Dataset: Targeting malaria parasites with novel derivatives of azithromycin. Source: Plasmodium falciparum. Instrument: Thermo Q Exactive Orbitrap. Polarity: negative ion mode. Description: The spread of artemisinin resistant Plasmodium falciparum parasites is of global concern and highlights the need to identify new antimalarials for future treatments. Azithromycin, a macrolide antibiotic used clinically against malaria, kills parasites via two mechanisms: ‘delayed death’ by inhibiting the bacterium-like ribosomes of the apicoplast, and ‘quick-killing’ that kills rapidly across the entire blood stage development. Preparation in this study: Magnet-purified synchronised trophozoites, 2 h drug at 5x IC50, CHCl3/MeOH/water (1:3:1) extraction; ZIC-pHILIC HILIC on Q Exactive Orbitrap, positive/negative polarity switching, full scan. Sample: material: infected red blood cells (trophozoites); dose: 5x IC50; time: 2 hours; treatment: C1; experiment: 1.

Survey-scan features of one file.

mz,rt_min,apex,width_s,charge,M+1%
348.388,3.24,5.9e4,20,2,60
402.872,3.24,5.0e4,68,-,-
368.384,3.24,4.2e4,20,-,-
718.761,3.25,1.4e5,84,-,-
96.988,3.25,4.4e4,14,-,-
590.815,3.27,9.4e4,115,-,-
802.744,3.27,5.2e4,81,-,-
559.814,3.27,4.4e4,24,-,-
296.908,3.27,3.4e4,11,-,-
824.726,3.29,2.3e5,80,1,15
930.690,3.29,1.0e5,62,1,9
665.778,3.29,3.5e4,31,-,-
355.873,3.32,4.8e4,13,-,-
628.770,3.32,3.5e4,11,-,-
546.823,3.35,2.4e5,129,-,-
303.909,3.35,3.6e4,13,-,-
507.836,3.37,4.4e4,72,-,-
165.039,3.42,4.0e4,58,-,-
311.169,3.42,3.6e4,6,-,-
901.480,3.43,4.9e4,4,-,-
254.221,3.43,4.0e4,171,-,-
454.338,3.43,3.4e4,6,-,-
875.465,3.45,7.2e4,6,-,-
263.135,3.45,3.7e4,3,-,-
879.499,3.47,1.3e5,9,1,48
85.501,3.47,1.0e5,11,-,-
261.137,3.47,1.0e5,14,-,-
742.499,3.47,6.6e4,5,-,-
851.467,3.47,5.3e4,7,-,-
490.307,3.48,1.6e5,8,-,-
94.981,3.51,1.6e5,82,-,-
853.483,3.51,1.3e5,9,-,-
86.286,3.51,9.5e4,5,-,-
238.109,3.51,9.4e4,10,-,-
85.613,3.51,8.6e4,10,-,-
1011.762,3.51,7.5e4,6,-,-
819.518,3.53,2.9e5,8,1,58
88.393,3.53,1.8e5,7,-,-
1009.745,3.53,1.6e5,8,1,33
1199.850,3.53,1.4e5,4,-,-
817.498,3.53,1.2e5,7,-,-
87.504,3.53,1.0e5,14,-,-
88.505,3.53,9.9e4,9,-,-
801.554,3.55,1.9e5,11,-,-
717.474,3.55,1.4e5,15,-,-
88.617,3.55,1.1e5,7,-,-
85.838,3.56,2.1e5,7,-,-
86.286,3.56,1.5e5,6,-,-
792.488,3.56,1.3e5,7,-,-
92.838,3.56,6.0e4,8,-,-
91.284,3.56,3.5e4,7,-,-
85.948,3.58,2.6e5,7,-,-
85.503,3.58,2.2e5,11,-,-
402.745,3.58,1.9e5,14,-,-
85.724,3.58,1.3e5,10,-,-
751.530,3.58,1.3e5,7,-,-
85.614,3.58,9.1e4,9,-,-
451.361,3.58,7.4e4,12,-,-
89.948,3.58,6.9e4,9,-,-
479.356,3.58,5.4e4,7,-,-
911.565,3.59,2.9e5,11,-,-
757.500,3.59,2.5e5,7,-,-
459.290,3.59,2.5e5,9,-,-
460.297,3.59,2.1e5,7,2,45
415.753,3.59,8.3e4,9,-,-
95.729,3.59,5.8e4,6,-,-
855.501,3.61,2.1e5,12,1,86
791.484,3.61,1.7e5,13,-,-
339.200,3.61,1.5e5,11,-,-
696.468,3.61,7.9e4,8,-,-
87.730,3.61,6.8e4,6,-,-
697.482,3.62,3.0e5,13,1,58
165.019,3.62,2.8e5,29,-,-
90.173,3.62,2.4e5,11,-,-
378.746,3.62,2.4e5,13,2,36
89.838,3.62,2.3e5,13,-,-
85.948,3.62,1.9e5,5,-,-
865.572,3.62,1.7e5,6,-,-
92.728,3.62,1.6e5,11,-,-
731.486,3.62,1.5e5,4,-,-
92.840,3.62,1.3e5,10,-,-
92.726,3.62,8.0e4,10,-,-
493.336,3.62,5.7e4,6,-,-
87.619,3.64,2.5e5,9,-,-
732.485,3.64,2.3e5,11,-,-
701.509,3.64,2.2e5,11,-,-
87.171,3.64,2.1e5,12,-,-
909.551,3.64,1.9e5,8,-,-
645.450,3.64,1.8e5,8,-,-
87.392,3.64,1.8e5,10,-,-
418.775,3.64,1.7e5,9,-,-
912.568,3.64,1.7e5,9,-,-
675.489,3.64,1.5e5,10,-,-
881.518,3.64,1.5e5,7,-,-
90.058,3.64,1.5e5,12,-,-
86.947,3.64,9.9e4,9,-,-
95.730,3.64,7.1e4,7,-,-
830.495,3.65,2.6e5,11,-,-
325.185,3.65,2.0e5,10,-,-
92.952,3.65,1.3e5,8,-,-
